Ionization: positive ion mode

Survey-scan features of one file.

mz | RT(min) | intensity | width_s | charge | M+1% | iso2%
680.431 | 7.16 | 1.0e1 | 3 | - | - | -
159.119 | 7.17 | 4.2e1 | 2 | - | - | -
424.157 | 7.17 | 1.4e1 | 5 | - | - | -
382.151 | 7.17 | 1.3e1 | 6 | - | - | -
709.375 | 7.17 | 7.1e0 | 5 | - | - | -
257.192 | 7.18 | 2.8e1 | 5 | - | - | -
112.519 | 7.20 | 8.1e0 | 7 | - | - | -
154.993 | 7.20 | 3.0e1 | 3 | - | - | -
169.984 | 7.21 | 1.4e1 | 4 | - | - | -
497.152 | 7.22 | 2.5e1 | 4 | - | - | -
111.983 | 7.22 | 2.5e1 | 14 | - | - | -
154.996 | 7.24 | 3.0e1 | 2 | - | - | -
130.007 | 7.24 | 9.1e0 | 3 | - | - | -
112.961 | 7.26 | 1.5e1 | 6 | - | - | -
145.932 | 7.26 | 1.3e1 | 3 | - | - | -
113.019 | 7.26 | 9.1e0 | 5 | - | - | -
184.985 | 7.27 | 1.2e1 | 4 | - | - | -
114.970 | 7.28 | 1.3e1 | 9 | - | - | -
159.971 | 7.29 | 1.6e1 | 5 | - | - | -
659.159 | 7.30 | 7.1e0 | 4 | - | - | -
528.166 | 7.31 | 2.5e1 | 4 | - | - | -
185.978 | 7.35 | 7.5e0 | 5 | - | - | -
115.968 | 7.36 | 2.1e1 | 10 | - | - | -
100.508 | 7.37 | 2.5e1 | 17 | - | - | -
138.978 | 7.37 | 7.1e0 | 5 | - | - | -
112.963 | 7.37 | 1.7e1 | 8 | - | - | -
112.954 | 7.38 | 1.3e1 | 5 | - | - | -
182.983 | 7.39 | 2.5e1 | 5 | - | - | -
102.093 | 7.39 | 2.1e1 | 12 | - | - | -
185.989 | 7.39 | 1.0e1 | 5 | - | - | -
275.898 | 7.40 | 7.1e0 | 5 | - | - | -
155.003 | 7.41 | 3.2e1 | 3 | - | - | -
171.153 | 7.42 | 8.1e0 | 5 | - | - | -
201.006 | 7.43 | 2.0e1 | 10 | - | - | -
131.975 | 7.43 | 8.4e0 | 4 | - | - | -
241.885 | 7.44 | 2.6e1 | 10 | - | - | -
171.992 | 7.44 | 1.7e1 | 9 | - | - | -
126.956 | 7.48 | 8.1e0 | 5 | - | - | -
130.007 | 7.48 | 8.1e0 | 10 | - | - | -
185.984 | 7.49 | 1.3e1 | 8 | - | - | -
258.875 | 7.49 | 9.7e0 | 4 | - | - | -
137.987 | 7.50 | 6.9e0 | 5 | - | - | -
165.128 | 7.52 | 4.1e1 | 4 | - | - | -
112.515 | 7.53 | 7.1e0 | 7 | - | - | -
147.117 | 7.54 | 2.9e1 | 6 | - | - | -
612.300 | 7.54 | 1.8e1 | 6 | - | - | -
211.140 | 7.54 | 1.3e1 | 4 | - | - | -
137.990 | 7.54 | 6.8e0 | 4 | - | - | -
102.092 | 7.56 | 1.9e1 | 4 | - | - | -
386.169 | 7.57 | 2.3e1 | 5 | - | - | -
259.201 | 7.57 | 1.3e1 | 5 | - | - | -
376.312 | 7.58 | 3.2e1 | 5 | - | - | -
115.965 | 7.59 | 2.2e1 | 10 | - | - | -
159.120 | 7.59 | 4.2e1 | 4 | - | - | -
267.068 | 7.59 | 3.8e1 | 5 | - | - | -
362.292 | 7.59 | 3.8e1 | 3 | - | - | -
426.171 | 7.59 | 2.6e1 | 4 | - | - | -
133.102 | 7.59 | 2.1e1 | 5 | - | - | -
135.119 | 7.59 | 1.7e1 | 6 | - | - | -
712.411 | 7.59 | 1.4e1 | 4 | - | - | -
264.074 | 7.59 | 1.2e1 | 3 | - | - | -
387.169 | 7.60 | 5.4e1 | 5 | - | - | -
213.152 | 7.60 | 3.6e1 | 3 | - | - | -
159.115 | 7.60 | 3.3e1 | 6 | - | - | -
683.467 | 7.60 | 1.7e1 | 4 | - | - | -
171.100 | 7.60 | 1.6e1 | 3 | - | - | -
425.194 | 7.60 | 1.2e1 | 5 | - | - | -
251.077 | 7.60 | 1.1e1 | 6 | - | - | -
389.170 | 7.61 | 3.2e1 | 4 | - | - | -
308.093 | 7.61 | 2.3e1 | 5 | - | - | -
151.111 | 7.61 | 1.2e1 | 6 | - | - | -
185.986 | 7.62 | 8.1e0 | 3 | - | - | -
126.954 | 7.64 | 7.1e0 | 4 | - | - | -
598.320 | 7.64 | 3.8e1 | 3 | - | - | -
111.984 | 7.65 | 2.0e1 | 4 | - | - | -
241.886 | 7.65 | 1.6e1 | 5 | - | - | -
145.933 | 7.65 | 1.2e1 | 4 | - | - | -
111.518 | 7.65 | 1.2e1 | 5 | - | - | -
102.091 | 7.67 | 2.3e1 | 8 | - | - | -
119.084 | 7.69 | 3.0e1 | 4 | - | - | -
180.150 | 7.70 | 4.6e1 | 5 | - | - | -
237.147 | 7.70 | 2.1e1 | 3 | - | - | -
538.159 | 7.70 | 1.1e1 | 5 | - | - | -
368.016 | 7.70 | 8.1e0 | 4 | - | - | -
114.962 | 7.70 | 8.1e0 | 6 | - | - | -
119.087 | 7.70 | 2.7e1 | 4 | - | - | -
215.162 | 7.70 | 1.0e1 | 5 | - | - | -
750.306 | 7.70 | 9.8e0 | 4 | - | - | -
115.082 | 7.70 | 7.1e0 | 5 | - | - | -
366.991 | 7.71 | 6.2e0 | 3 | - | - | -
105.067 | 7.72 | 1.9e1 | 5 | - | - | -
143.965 | 7.74 | 1.2e1 | 3 | - | - | -
156.967 | 7.75 | 1.4e1 | 7 | - | - | -
158.010 | 7.75 | 1.1e1 | 4 | - | - | -
140.999 | 7.76 | 1.1e1 | 5 | - | - | -
258.890 | 7.76 | 7.1e0 | 9 | - | - | -
115.965 | 7.77 | 2.3e1 | 13 | - | - | -
159.971 | 7.77 | 1.9e1 | 7 | - | - | -
149.957 | 7.77 | 7.1e0 | 4 | - | - | -
169.978 | 7.78 | 1.8e1 | 6 | - | - | -
111.521 | 7.81 | 1.4e1 | 8 | - | - | -
159.966 | 7.83 | 2.0e1 | 4 | - | - | -
241.890 | 7.83 | 1.9e1 | 5 | - | - | -
117.935 | 7.83 | 1.0e1 | 9 | - | - | -
187.960 | 7.83 | 8.1e0 | 3 | - | - | -
201.011 | 7.84 | 2.1e1 | 8 | - | - | -
102.092 | 7.84 | 1.8e1 | 5 | - | - | -
112.516 | 7.84 | 9.1e0 | 7 | - | - | -
111.986 | 7.85 | 2.9e1 | 5 | - | - | -
179.139 | 7.85 | 1.0e1 | 5 | - | - | -
184.991 | 7.86 | 1.8e1 | 5 | - | - | -
140.955 | 7.86 | 1.1e1 | 5 | - | - | -
171.993 | 7.89 | 1.8e1 | 6 | - | - | -
682.279 | 7.90 | 1.6e1 | 7 | - | - | -
531.295 | 7.91 | 2.3e1 | 3 | - | - | -
680.261 | 7.92 | 1.9e1 | 5 | - | - | -
143.961 | 7.92 | 1.7e1 | 8 | - | - | -
302.256 | 7.92 | 1.4e1 | 4 | - | - | -
568.319 | 7.92 | 2.4e1 | 6 | - | - | -
102.096 | 7.93 | 1.5e1 | 8 | - | - | -
241.886 | 7.94 | 2.4e1 | 9 | - | - | -
159.970 | 7.94 | 2.1e1 | 10 | - | - | -
513.289 | 7.94 | 1.2e1 | 4 | - | - | -
576.205 | 7.94 | 8.1e0 | 5 | - | - | -
257.227 | 7.95 | 2.5e1 | 8 | 1 | 24 | -
513.295 | 7.95 | 1.4e1 | 5 | - | - | -
679.265 | 7.95 | 1.3e1 | 8 | - | - | -
636.229 | 7.96 | 1.7e1 | 7 | - | - | -
312.125 | 7.96 | 1.2e1 | 7 | - | - | -
117.961 | 7.96 | 1.2e1 | 3 | - | - | -
184.989 | 7.97 | 1.3e1 | 7 | - | - | -
185.986 | 7.97 | 1.3e1 | 4 | - | - | -
638.240 | 7.97 | 5.4e1 | 8 | - | - | -
299.241 | 7.97 | 1.7e1 | 6 | - | - | -
156.975 | 7.97 | 1.1e1 | 8 | - | - | -
130.007 | 7.97 | 6.5e0 | 6 | - | - | -
145.928 | 7.99 | 1.3e1 | 4 | - | - | -
112.960 | 8.00 | 2.3e1 | 9 | - | - | -
143.961 | 8.00 | 1.5e1 | 3 | - | - | -
142.966 | 8.01 | 1.1e1 | 3 | - | - | -
114.971 | 8.02 | 1.4e1 | 5 | - | - | -
102.091 | 8.03 | 1.9e1 | 6 | - | - | -
111.984 | 8.05 | 2.7e1 | 15 | - | - | -
102.095 | 8.07 | 1.8e1 | 5 | - | - | -
171.995 | 8.08 | 1.4e1 | 3 | - | - | -
182.984 | 8.09 | 2.1e1 | 6 | - | - | -
185.982 | 8.10 | 1.8e1 | 9 | - | - | -
147.964 | 8.10 | 7.1e0 | 7 | - | - | -
208.942 | 8.10 | 7.1e0 | 11 | - | - | -
159.967 | 8.11 | 2.0e1 | 6 | - | - | -
111.984 | 8.12 | 2.3e1 | 4 | - | - | -
184.983 | 8.12 | 2.1e1 | 10 | - | - | -
142.964 | 8.13 | 1.4e1 | 6 | - | - | -
169.977 | 8.13 | 2.2e1 | 13 | - | - | -
155.001 | 8.15 | 3.4e1 | 3 | - | - | -
201.010 | 8.15 | 2.5e1 | 5 | - | - | -
145.931 | 8.15 | 1.5e1 | 7 | - | - | -
258.889 | 8.15 | 1.0e1 | 3 | - | - | -
139.988 | 8.16 | 2.1e1 | 13 | - | - | -
201.004 | 8.16 | 1.8e1 | 5 | - | - | -
130.008 | 8.16 | 1.0e1 | 17 | - | - | -
111.521 | 8.17 | 1.8e1 | 13 | - | - | -
243.887 | 8.18 | 8.1e0 | 5 | - | - | -
111.982 | 8.20 | 2.4e1 | 3 | - | - | -
115.966 | 8.21 | 2.3e1 | 15 | - | - | -
126.960 | 8.24 | 1.2e1 | 5 | - | - | -
282.905 | 8.24 | 7.1e0 | 4 | - | - | -
184.989 | 8.26 | 1.3e1 | 4 | - | - | -
137.985 | 8.26 | 1.2e1 | 4 | - | - | -
127.976 | 8.26 | 7.1e0 | 4 | - | - | -
154.998 | 8.27 | 3.2e1 | 5 | - | - | -
145.927 | 8.28 | 1.4e1 | 5 | - | - | -
111.517 | 8.29 | 1.5e1 | 4 | - | - | -
117.958 | 8.29 | 1.1e1 | 4 | - | - | -
100.509 | 8.30 | 2.7e1 | 54 | - | - | -
113.016 | 8.30 | 1.6e1 | 7 | - | - | -
140.992 | 8.30 | 1.2e1 | 5 | - | - | -
228.198 | 8.31 | 3.5e1 | 3 | - | - | -
139.984 | 8.31 | 2.6e1 | 9 | - | - | -
169.978 | 8.31 | 1.9e1 | 6 | - | - | -
110.018 | 8.32 | 3.4e1 | 63 | - | - | -
110.521 | 8.32 | 7.9e0 | 7 | - | - | -
111.982 | 8.34 | 2.6e1 | 7 | - | - | -
241.887 | 8.35 | 2.5e1 | 6 | - | - | -
201.007 | 8.35 | 2.1e1 | 11 | - | - | -
112.519 | 8.35 | 1.1e1 | 8 | - | - | -
102.016 | 8.36 | 6.5e0 | 6 | - | - | -
115.967 | 8.37 | 2.1e1 | 6 | - | - | -
169.977 | 8.41 | 2.8e1 | 8 | - | - | -
112.960 | 8.41 | 1.9e1 | 5 | - | - | -
185.982 | 8.41 | 1.0e1 | 3 | - | - | -
102.092 | 8.41 | 2.1e1 | 18 | - | - | -
299.252 | 8.41 | 6.1e0 | 3 | - | - | -
145.925 | 8.42 | 1.2e1 | 7 | - | - | -
258.885 | 8.42 | 1.2e1 | 6 | - | - | -
169.981 | 8.44 | 1.6e1 | 4 | - | - | -
184.990 | 8.46 | 1.9e1 | 6 | - | - | -
112.518 | 8.46 | 1.1e1 | 8 | - | - | -
199.992 | 8.46 | 7.2e0 | 3 | - | - | -
141.000 | 8.48 | 9.0e0 | 5 | - | - | -
186.957 | 8.49 | 5.4e1 | 10 | - | - | -
143.962 | 8.49 | 2.3e1 | 15 | - | - | -
130.005 | 8.49 | 1.0e1 | 4 | - | - | -
140.995 | 8.49 | 9.8e0 | 7 | - | - | -
182.980 | 8.51 | 3.0e1 | 5 | - | - | -
111.520 | 8.51 | 1.6e1 | 8 | - | - | -
165.984 | 8.53 | 1.1e1 | 8 | - | - | -
159.968 | 8.54 | 2.1e1 | 7 | - | - | -
236.943 | 8.54 | 1.0e1 | 3 | - | - | -
115.964 | 8.55 | 2.8e1 | 7 | - | - | -
137.984 | 8.55 | 1.1e1 | 4 | - | - | -
145.937 | 8.55 | 1.1e1 | 3 | - | - | -
149.953 | 8.56 | 9.1e0 | 3 | - | - | -
184.979 | 8.58 | 1.0e1 | 4 | - | - | -
111.983 | 8.60 | 2.8e1 | 6 | - | - | -
199.985 | 8.60 | 9.1e0 | 4 | - | - | -
117.958 | 8.61 | 1.4e1 | 4 | - | - | -
186.959 | 8.62 | 5.3e1 | 17 | - | - | -
185.985 | 8.62 | 1.2e1 | 6 | - | - | -
112.521 | 8.63 | 1.4e1 | 4 | - | - | -
159.968 | 8.64 | 1.8e1 | 5 | - | - | -
169.980 | 8.65 | 2.8e1 | 17 | - | - | -
201.003 | 8.65 | 1.9e1 | 6 | - | - | -
102.015 | 8.65 | 7.1e0 | 4 | - | - | -
117.937 | 8.65 | 7.1e0 | 4 | - | - | -
201.007 | 8.66 | 2.3e1 | 5 | - | - | -
258.889 | 8.66 | 1.9e1 | 7 | - | - | -
115.968 | 8.67 | 2.6e1 | 5 | - | - | -
182.980 | 8.68 | 2.4e1 | 4 | - | - | -
171.994 | 8.68 | 1.9e1 | 9 | - | - | -
114.969 | 8.68 | 1.1e1 | 5 | - | - | -
265.106 | 8.68 | 1.1e1 | 5 | - | - | -
139.988 | 8.69 | 2.5e1 | 4 | - | - | -
154.995 | 8.70 | 3.3e1 | 13 | - | - | -
111.523 | 8.72 | 1.9e1 | 5 | - | - | -
101.011 | 8.72 | 7.1e0 | 4 | - | - | -
112.517 | 8.73 | 1.1e1 | 5 | - | - | -
100.012 | 8.73 | 9.1e0 | 4 | - | - | -
126.958 | 8.73 | 8.2e0 | 4 | - | - | -
138.976 | 8.73 | 7.1e0 | 4 | - | - | -
127.973 | 8.74 | 7.1e0 | 4 | - | - | -
101.072 | 8.74 | 7.1e0 | 4 | - | - | -
159.969 | 8.75 | 1.5e1 | 3 | - | - | -
158.007 | 8.76 | 1.2e1 | 6 | - | - | -
165.982 | 8.77 | 1.0e1 | 5 | - | - | -
102.015 | 8.77 | 6.5e0 | 3 | - | - | -
201.007 | 8.78 | 2.2e1 | 6 | - | - | -
171.997 | 8.78 | 1.5e1 | 6 | - | - | -
100.958 | 8.78 | 7.1e0 | 4 | - | - | -
213.896 | 8.79 | 9.1e0 | 4 | - | - | -
275.884 | 8.79 | 1.0e1 | 6 | - | - | -
113.013 | 8.80 | 1.0e1 | 5 | - | - | -
149.020 | 8.80 | 7.1e0 | 3 | - | - | -
115.967 | 8.81 | 2.6e1 | 22 | - | - | -
101.074 | 8.81 | 8.1e0 | 6 | - | - | -
143.959 | 8.82 | 2.5e1 | 8 | - | - | -
102.092 | 8.82 | 1.6e1 | 4 | - | - | -
127.970 | 8.84 | 9.1e0 | 3 | - | - | -
130.002 | 8.84 | 7.1e0 | 4 | - | - | -
159.963 | 8.85 | 1.9e1 | 5 | - | - | -
241.884 | 8.86 | 2.5e1 | 3 | - | - | -
149.954 | 8.86 | 1.1e1 | 7 | - | - | -
117.929 | 8.86 | 6.1e0 | 4 | - | - | -
147.966 | 8.87 | 9.1e0 | 4 | - | - | -
100.013 | 8.87 | 8.1e0 | 8 | - | - | -
243.888 | 8.88 | 9.1e0 | 6 | - | - | -
139.986 | 8.89 | 2.5e1 | 9 | - | - | -
110.519 | 8.89 | 8.1e0 | 3 | - | - | -
185.988 | 8.90 | 1.3e1 | 5 | - | - | -
154.994 | 8.91 | 2.8e1 | 5 | - | - | -
131.974 | 8.91 | 6.9e0 | 4 | - | - | -
182.985 | 8.94 | 2.2e1 | 6 | - | - | -
159.969 | 8.94 | 1.8e1 | 3 | - | - | -
185.990 | 8.94 | 8.5e0 | 4 | - | - | -
127.964 | 8.94 | 7.2e0 | 3 | - | - | -
158.005 | 8.96 | 8.5e0 | 8 | - | - | -
113.013 | 8.96 | 9.1e0 | 5 | - | - | -
112.518 | 8.97 | 1.3e1 | 8 | - | - | -
153.986 | 8.97 | 8.1e0 | 4 | - | - | -
110.523 | 8.98 | 7.8e0 | 7 | - | - | -
139.991 | 8.99 | 3.3e1 | 5 | - | - | -
101.509 | 8.99 | 7.1e0 | 5 | - | - | -
303.894 | 9.01 | 1.2e1 | 7 | - | - | -
186.962 | 9.03 | 4.7e1 | 3 | - | - | -
111.519 | 9.03 | 2.0e1 | 14 | - | - | -
221.058 | 9.04 | 7.1e0 | 2 | - | - | -
143.957 | 9.06 | 2.1e1 | 3 | - | - | -
139.987 | 9.07 | 2.7e1 | 8 | - | - | -
140.957 | 9.07 | 1.0e1 | 5 | - | - | -
117.963 | 9.07 | 1.0e1 | 9 | - | - | -
112.517 | 9.08 | 1.4e1 | 5 | - | - | -
102.093 | 9.09 | 2.0e1 | 6 | - | - | -
169.979 | 9.09 | 2.0e1 | 11 | - | - | -
258.886 | 9.09 | 1.6e1 | 11 | - | - | -
114.971 | 9.09 | 7.3e0 | 4 | - | - | -
145.925 | 9.10 | 1.2e1 | 4 | - | - | -
101.009 | 9.10 | 7.0e0 | 6 | - | - | -
100.010 | 9.11 | 8.1e0 | 10 | - | - | -
140.993 | 9.12 | 1.3e1 | 9 | - | - | -
221.049 | 9.12 | 6.7e0 | 5 | - | - | -
201.008 | 9.12 | 1.9e1 | 7 | - | - | -
171.991 | 9.12 | 1.7e1 | 5 | - | - | -
114.974 | 9.12 | 1.1e1 | 3 | - | - | -
121.066 | 9.13 | 5.4e1 | 7 | - | - | -
486.102 | 9.14 | 3.2e1 | 3 | - | - | -
106.070 | 9.14 | 1.2e1 | 4 | - | - | -
487.104 | 9.15 | 2.2e1 | 3 | - | - | -
366.042 | 9.15 | 1.6e1 | 6 | - | - | -
434.247 | 9.15 | 1.2e1 | 3 | 1 | 33 | -
791.374 | 9.15 | 7.1e0 | 6 | - | - | -
826.239 | 9.15 | 7.1e0 | 5 | - | - | -
400.213 | 9.15 | 7.1e0 | 6 | - | - | -
111.520 | 9.16 | 2.1e1 | 6 | - | - | -
115.963 | 9.18 | 2.9e1 | 7 | - | - | -
199.985 | 9.18 | 8.1e0 | 6 | - | - | -
101.069 | 9.18 | 6.2e0 | 2 | - | - | -
100.014 | 9.18 | 1.0e1 | 4 | - | - | -
154.999 | 9.19 | 3.2e1 | 16 | - | - | -
241.889 | 9.19 | 2.1e1 | 9 | - | - | -
143.958 | 9.19 | 1.8e1 | 6 | - | - | -
137.985 | 9.20 | 1.1e1 | 3 | - | - | -
185.983 | 9.20 | 9.1e0 | 4 | - | - | -
112.519 | 9.23 | 1.6e1 | 6 | - | - | -
159.967 | 9.23 | 1.3e1 | 4 | - | - | -
113.013 | 9.23 | 1.4e1 | 3 | - | - | -
201.006 | 9.25 | 2.2e1 | 4 | - | - | -
112.515 | 9.27 | 1.0e1 | 4 | - | - | -
156.007 | 9.27 | 8.5e0 | 6 | - | - | -
142.961 | 9.27 | 7.6e0 | 4 | - | - | -
186.956 | 9.29 | 5.0e1 | 6 | - | - | -
241.884 | 9.29 | 2.9e1 | 3 | - | - | -
126.958 | 9.29 | 6.2e0 | 6 | - | - | -
143.963 | 9.29 | 2.2e1 | 5 | - | - | -
102.090 | 9.29 | 1.7e1 | 6 | - | - | -
201.004 | 9.30 | 2.5e1 | 5 | - | - | -
100.012 | 9.30 | 8.1e0 | 8 | - | - | -
124.957 | 9.30 | 7.1e0 | 2 | - | - | -
303.891 | 9.31 | 1.6e1 | 4 | - | - | -
101.068 | 9.33 | 7.3e0 | 5 | - | - | -
241.882 | 9.34 | 2.9e1 | 3 | - | - | -
113.016 | 9.34 | 1.6e1 | 6 | - | - | -
154.995 | 9.34 | 3.1e1 | 13 | - | - | -
156.992 | 9.35 | 9.1e0 | 4 | - | - | -
101.511 | 9.36 | 1.0e1 | 3 | - | - | -
112.521 | 9.39 | 1.3e1 | 9 | - | - | -
114.015 | 9.40 | 8.1e0 | 5 | - | - | -
256.908 | 9.41 | 9.1e0 | 4 | - | - | -
139.986 | 9.42 | 3.5e1 | 9 | - | - | -
111.984 | 9.42 | 3.0e1 | 33 | - | - | -
185.989 | 9.42 | 1.6e1 | 4 | - | - | -
159.966 | 9.43 | 1.8e1 | 8 | - | - | -
243.890 | 9.43 | 1.0e1 | 5 | - | - | -
130.003 | 9.43 | 7.5e0 | 5 | - | - | -
171.989 | 9.44 | 1.4e1 | 4 | - | - | -
154.999 | 9.45 | 3.7e1 | 7 | - | - | -
187.956 | 9.45 | 6.6e0 | 5 | - | - | -
146.973 | 9.45 | 7.8e0 | 3 | - | - | -
117.962 | 9.46 | 1.1e1 | 10 | - | - | -
184.987 | 9.47 | 1.9e1 | 7 | - | - | -
143.959 | 9.47 | 1.7e1 | 4 | - | - | -
111.520 | 9.49 | 2.4e1 | 19 | - | - | -
185.987 | 9.53 | 1.1e1 | 7 | - | - | -
282.914 | 9.53 | 7.1e0 | 8 | - | - | -
102.092 | 9.54 | 1.8e1 | 19 | - | - | -
223.997 | 9.54 | 6.9e0 | 6 | - | - | -
111.986 | 9.57 | 2.7e1 | 4 | - | - | -
169.979 | 9.57 | 1.7e1 | 15 | - | - | -
117.964 | 9.57 | 1.3e1 | 3 | - | - | -
186.954 | 9.58 | 4.3e1 | 4 | - | - | -
139.989 | 9.58 | 3.7e1 | 12 | - | - | -
112.962 | 9.58 | 1.9e1 | 8 | - | - | -
213.891 | 9.58 | 7.3e0 | 4 | - | - | -
112.520 | 9.59 | 1.4e1 | 7 | - | - | -
125.964 | 9.59 | 8.8e0 | 4 | - | - | -
124.959 | 9.60 | 8.0e0 | 3 | - | - | -
169.976 | 9.61 | 1.9e1 | 4 | - | - | -
154.993 | 9.61 | 2.9e1 | 5 | - | - | -
128.955 | 9.64 | 5.2e1 | 4 | - | - | -
156.966 | 9.64 | 1.4e1 | 3 | - | - | -
158.001 | 9.65 | 1.7e1 | 5 | - | - | -
117.961 | 9.67 | 1.6e1 | 7 | - | - | -
185.990 | 9.67 | 8.1e0 | 3 | - | - | -
111.984 | 9.68 | 2.2e1 | 6 | - | - | -
159.961 | 9.68 | 1.4e1 | 4 | - | - | -
100.008 | 9.68 | 9.3e0 | 5 | - | - | -
101.509 | 9.69 | 9.1e0 | 4 | - | - | -
275.210 | 9.69 | 9.1e0 | 7 | - | - | -
111.520 | 9.71 | 2.6e1 | 11 | - | - | -
143.962 | 9.71 | 2.3e1 | 19 | - | - | -
262.868 | 9.71 | 8.1e0 | 4 | - | - | -
110.018 | 9.72 | 3.9e1 | 42 | - | - | -
253.910 | 9.72 | 8.1e0 | 3 | - | - | -
201.007 | 9.74 | 2.7e1 | 16 | - | - | -
101.010 | 9.75 | 7.1e0 | 3 | - | - | -
258.893 | 9.76 | 2.0e1 | 7 | - | - | -
112.962 | 9.76 | 1.9e1 | 6 | - | - | -
139.985 | 9.77 | 3.0e1 | 5 | - | - | -
165.991 | 9.77 | 1.2e1 | 4 | - | - | -
112.520 | 9.77 | 1.1e1 | 6 | - | - | -
142.959 | 9.77 | 9.1e0 | 3 | - | - | -
